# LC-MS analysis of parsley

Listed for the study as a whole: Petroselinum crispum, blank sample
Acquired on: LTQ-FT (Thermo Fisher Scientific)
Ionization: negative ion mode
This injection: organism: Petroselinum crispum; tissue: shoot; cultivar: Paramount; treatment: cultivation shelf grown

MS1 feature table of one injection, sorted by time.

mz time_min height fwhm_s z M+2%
823.2730 27.67 9.6e4 16 1 -
547.1696 27.67 8.8e4 16 - -
533.1901 27.67 8.2e4 16 - -
461.1293 27.67 6.5e4 16 - -
563.1018 27.67 6.4e4 16 - -
553.1766 27.67 6.4e4 22 - -
775.2850 27.67 4.0e4 13 - -
425.1294 27.67 2.3e4 19 - -
597.2031 27.72 1.3e5 15 - -
633.2591 27.72 5.7e4 15 - -
777.2109 27.72 3.5e4 12 - -
962.2494 27.72 3.4e4 21 - -
554.2145 27.72 2.8e4 12 - -
612.6501 27.72 2.3e4 27 - -
399.0620 27.72 1.5e4 15 - -
399.2537 27.72 1.2e4 16 - -
394.9530 27.72 1.1e4 19 - -
700.2666 27.77 5.2e4 17 - -
519.2140 27.77 3.3e4 23 - -
451.1196 27.77 2.6e4 17 - -
438.1607 27.77 2.0e4 19 - -
613.6965 27.77 1.6e4 21 - -
179.0560 27.77 1.5e4 186 - -
411.1506 27.83 9.2e4 16 - -
749.2324 27.83 4.6e4 10 - -
249.0981 27.83 3.4e4 16 - -
789.2627 27.87 1.3e5 22 1 -
447.1502 27.87 1.1e5 15 1 -
1124.1281 27.87 1.9e4 16 - -
565.1788 27.87 1.7e4 8 - -
677.3131 27.87 1.4e4 34 - -
348.1023 27.87 9.6e3 25 - -
459.1711 27.90 3.5e4 15 - -
515.1959 27.90 1.7e4 25 - -
435.1140 27.93 8.6e4 15 - -
677.2312 27.93 2.0e4 25 - -
498.0668 27.93 1.3e4 39 - -
391.1607 27.97 5.1e4 13 - -
381.1762 27.97 4.9e4 16 - -
539.1972 28.03 6.9e4 12 1 -
463.1116 28.03 2.4e4 23 - -
499.0720 28.03 2.2e4 39 - -
591.1911 28.03 2.0e4 22 - -
483.1111 28.09 9.3e4 46 - -
563.1029 28.09 4.5e4 21 - -
555.1337 28.09 3.3e4 45 - -
399.2018 28.09 3.1e4 13 - -
663.2710 28.09 3.0e4 39 - -
1120.6158 28.09 2.7e4 21 - -
747.0943 28.09 2.6e4 52 - -
743.2792 28.09 2.1e4 38 - -
1125.8853 28.09 2.0e4 24 - -
399.0465 28.09 2.0e4 19 - -
399.2381 28.09 1.9e4 17 - -
353.1830 28.09 1.1e4 17 - -
825.3252 28.14 1.4e5 23 1 -
389.1225 28.14 1.3e5 42 1 33
221.1029 28.14 8.2e4 17 - -
823.2690 28.14 7.1e4 14 - -
485.1868 28.14 6.4e4 23 - -
760.2080 28.14 5.7e4 17 - -
547.1703 28.14 5.2e4 17 - -
469.1191 28.14 5.2e4 17 - -
705.2809 28.14 4.1e4 23 - -
443.1769 28.14 4.0e4 52 - -
517.7197 28.14 3.9e4 29 2 -
516.9749 28.14 3.5e4 39 - -
750.2137 28.14 3.4e4 46 - -
614.7444 28.14 3.3e4 23 - -
467.1368 28.14 3.1e4 33 - -
562.0771 28.14 3.0e4 52 - -
967.4329 28.14 2.6e4 29 - -
763.3294 28.14 2.6e4 13 - -
959.6922 28.14 2.5e4 23 - -
482.1027 28.14 2.2e4 21 - -
560.3237 28.14 2.1e4 33 - -
610.5713 28.14 2.0e4 28 - -
563.8367 28.14 2.0e4 48 - -
483.7250 28.14 1.9e4 45 - -
1127.6506 28.14 1.8e4 15 - -
691.2653 28.19 6.7e4 24 - -
553.1766 28.19 6.5e4 17 - -
597.2023 28.19 5.6e4 21 - -
561.2021 28.19 3.4e4 59 - -
441.1606 28.19 3.0e4 21 - -
677.0250 28.19 2.5e4 26 - -
529.2114 28.19 1.4e4 21 - -
545.2055 28.19 1.4e4 36 - -
363.1638 28.19 1.0e4 34 - -
700.2664 28.26 3.6e4 20 - -
346.1142 28.26 1.3e4 14 - -
347.0981 28.32 1.6e5 18 1 -
301.0926 28.32 3.0e4 10 - -
391.1605 28.37 1.4e5 18 1 -
435.1139 28.37 7.2e4 14 - -
409.1341 28.37 6.2e4 16 1 -
478.0598 28.37 1.7e4 16 - -
493.1551 28.37 1.6e4 21 - -
407.1560 28.49 5.8e4 16 - -
449.1654 28.49 2.5e4 19 - -
411.1515 28.49 2.1e4 16 - -
341.0873 28.49 1.5e4 12 - -
749.2252 28.53 6.2e4 12 - -
479.1412 28.53 5.1e4 17 - -
411.1885 28.53 1.3e4 29 - -
345.0827 28.58 7.8e4 19 1 -
629.2687 28.58 7.2e4 19 - -
761.3081 28.58 3.3e4 13 - -
299.0775 28.58 2.7e4 17 - -
547.1696 28.58 1.7e4 11 - -
744.2622 28.58 1.6e4 31 - -
631.2070 28.63 8.9e4 16 - -
659.2756 28.63 5.8e4 16 - -
617.2240 28.63 3.6e4 13 - -
751.2253 28.63 2.8e4 19 - -
517.1555 28.63 2.3e4 10 - -
433.1351 28.63 2.3e4 26 - -
601.1945 28.63 2.0e4 16 - -
362.1179 28.63 1.4e4 25 - -
633.2146 28.63 1.4e4 25 - -
483.0781 28.63 1.1e4 27 - -
625.1401 28.67 1.7e5 21 1 11
919.2311 28.67 1.1e5 18 1 -
207.0875 28.67 7.2e4 18 - -
935.1996 28.67 5.9e4 13 - -
117.4385 28.67 4.1e4 13 - -
611.1367 28.67 4.0e4 13 - -
625.2383 28.67 3.9e4 16 - -
903.2579 28.67 3.3e4 16 - -
719.2280 28.67 2.1e4 13 - -
425.1297 28.67 2.0e4 18 - -
587.4456 28.67 1.5e4 13 - -
599.1798 28.67 1.4e4 18 - -
587.4762 28.67 1.4e4 19 - -
586.9303 28.67 1.4e4 16 1 -
589.7458 28.67 1.4e4 13 - -
588.0279 28.67 1.3e4 10 - -
586.8285 28.67 1.3e4 13 - -
586.7622 28.67 1.2e4 10 - -
586.6630 28.67 9.7e3 13 - -
765.2667 28.71 1.4e5 12 1 -
427.1095 28.71 8.1e4 43 - -
356.0837 28.71 8.0e4 21 - -
640.0946 28.71 5.5e4 18 1 -
501.1836 28.71 4.7e4 56 - -
881.2782 28.71 4.4e4 13 1 -
635.2046 28.71 4.3e4 24 - -
587.0432 28.71 3.5e4 18 3 -
475.1679 28.71 3.0e4 46 1 -
515.1969 28.71 2.5e4 41 - -
519.2140 28.71 2.4e4 50 - -
562.9564 28.71 2.0e4 29 - -
587.4111 28.71 1.9e4 13 - -
612.6499 28.71 1.9e4 39 - -
586.9618 28.71 1.7e4 19 1 -
673.2440 28.71 1.6e4 21 - -
586.8946 28.71 1.6e4 13 - -
588.2955 28.71 1.5e4 13 - -
741.2509 28.71 1.2e4 22 - -
587.5399 28.71 1.2e4 19 - -
391.0679 28.71 1.2e4 46 - -
605.1743 28.71 1.1e4 21 - -
703.2289 28.75 6.1e4 12 1 -
749.2791 28.75 5.4e4 10 - -
455.1748 28.75 4.4e4 32 - -
743.2623 28.75 4.3e4 46 - -
557.2091 28.75 2.5e4 24 - -
472.1756 28.75 1.8e4 15 - -
409.1340 28.80 3.3e4 15 - -
617.2788 28.80 1.8e4 20 - -
768.1640 28.84 1.0e5 20 1 22
473.1528 28.84 4.6e4 46 1 -
559.2249 28.84 3.3e4 32 - -
711.1422 28.84 2.9e4 18 - -
806.1886 28.84 2.3e4 20 - -
407.1560 28.88 6.6e4 15 - -
429.1618 28.88 5.2e4 15 - -
487.1668 28.88 3.5e4 14 - -
377.0494 28.88 3.2e4 41 - -
449.1685 28.88 2.6e4 20 - -
311.1351 28.88 2.5e4 17 - -
493.1583 28.88 1.2e4 24 - -
380.1558 28.95 6.4e4 14 - -
405.1401 29.00 1.6e5 56 1 -
616.1402 29.00 2.1e4 29 - -
603.2133 29.04 1.6e5 17 1 -
361.1141 29.04 1.6e5 17 1 -
345.0826 29.04 8.4e4 17 1 -
625.2387 29.04 5.0e4 13 1 -
341.1453 29.04 3.8e4 48 1 -
299.0773 29.04 2.7e4 17 - -
377.1454 29.04 2.0e4 17 - -
352.1347 29.04 1.7e4 13 - -
721.2801 29.04 1.4e4 32 - -
428.1136 29.04 1.4e4 38 - -
571.2224 29.04 1.2e4 45 - -
573.2032 29.08 9.0e4 13 1 -
629.2691 29.08 5.1e4 19 - -
919.2317 29.08 4.9e4 16 - -
615.2124 29.08 3.0e4 13 - -
